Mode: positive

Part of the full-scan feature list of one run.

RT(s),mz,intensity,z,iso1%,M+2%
884,596.604,2.6e1,-,-,-
884,521.482,2.1e1,-,-,-
884,579.545,1.9e1,-,-,-
884,663.660,1.4e1,-,-,-
884,243.881,6.1e1,-,-,-
884,550.522,3.0e1,-,-,-
884,689.663,1.1e1,-,-,-
885,664.660,1.9e1,-,-,-
885,530.478,1.8e1,-,-,-
885,658.606,1.5e1,-,-,-
885,605.575,1.4e1,-,-,-
885,465.256,5.2e1,-,-,-
885,592.577,3.9e1,-,-,-
885,538.530,3.3e1,-,-,-
885,526.515,3.1e1,-,-,-
885,540.532,2.9e1,-,-,-
885,602.558,2.9e1,-,-,-
885,454.434,2.3e1,-,-,-
885,656.595,1.5e1,-,-,-
886,496.473,3.9e1,-,-,-
886,241.884,2.5e1,-,-,-
886,690.679,1.6e1,-,-,-
886,101.504,1.3e1,-,-,-
886,428.420,1.3e1,-,-,-
886,618.585,3.6e1,-,-,-
886,553.553,2.1e1,-,-,-
886,595.592,1.9e1,-,-,-
887,550.537,4.5e1,-,-,-
887,145.955,3.3e1,-,-,-
887,574.524,3.0e1,-,-,-
887,635.624,1.9e1,-,-,-
887,652.675,1.4e1,-,-,-
887,559.496,1.0e1,-,-,-
887,589.414,9.7e0,-,-,-
887,447.246,5.3e1,-,-,-
887,506.469,4.5e1,1,49,-
887,604.574,4.1e1,-,-,-
887,580.571,3.4e1,-,-,-
887,632.595,3.0e1,-,-,-
887,544.476,1.9e1,1,55,-
887,633.608,1.7e1,-,-,-
888,562.526,4.6e1,-,-,-
888,576.542,3.4e1,-,-,-
888,468.456,3.3e1,-,-,-
888,470.465,2.7e1,-,-,-
888,630.588,2.6e1,-,-,-
888,466.444,2.5e1,-,-,-
888,547.511,1.8e1,-,-,-
888,481.457,1.6e1,-,-,-
888,440.416,1.5e1,-,-,-
888,479.443,1.2e1,-,-,-
888,542.453,1.1e1,-,-,-
888,704.706,1.0e1,-,-,-
888,620.595,3.8e1,-,-,-
888,588.540,2.9e1,-,-,-
888,110.017,2.2e1,-,-,-
888,652.636,2.1e1,-,-,-
888,637.648,1.6e1,-,-,-
888,685.628,1.0e1,-,-,-
889,560.515,3.2e1,-,-,-
889,512.516,2.7e1,-,-,-
889,456.442,1.7e1,-,-,-
889,476.417,1.2e1,-,-,-
889,178.990,1.0e1,-,-,-
889,464.423,2.2e1,-,-,-
889,137.963,1.8e1,-,-,-
890,616.573,2.7e1,-,-,-
890,144.980,2.6e1,-,-,-
890,563.537,2.6e1,-,-,-
890,469.444,1.9e1,-,-,-
890,539.517,1.2e1,-,-,-
890,518.464,3.6e1,-,-,-
890,137.969,1.8e1,-,-,-
890,100.956,1.1e1,-,-,-
890,338.332,1.0e1,-,-,-
891,624.640,3.0e1,-,-,-
891,616.583,2.5e1,-,-,-
891,674.644,1.5e1,-,-,-
891,675.651,1.4e1,-,-,-
891,541.544,1.0e1,-,-,-
891,494.472,5.6e1,-,-,-
891,567.555,2.2e1,-,-,-
891,516.441,1.7e1,-,-,-
891,453.786,1.1e1,-,-,-
891,705.701,9.4e0,-,-,-
892,141.975,6.7e1,-,-,-
892,282.276,4.8e1,-,-,-
892,554.555,4.1e1,-,-,-
892,101.503,1.7e1,-,-,-
892,466.260,1.6e1,-,-,-
892,677.660,1.4e1,-,-,-
892,611.617,1.3e1,-,-,-
892,684.618,1.2e1,-,-,-
892,566.562,4.6e1,-,-,-
892,590.562,3.4e1,-,-,-
892,498.496,3.1e1,-,-,-
892,241.885,2.2e1,-,-,-
892,490.430,2.1e1,-,-,-
892,486.489,1.6e1,-,-,-
892,701.685,9.1e0,-,-,-
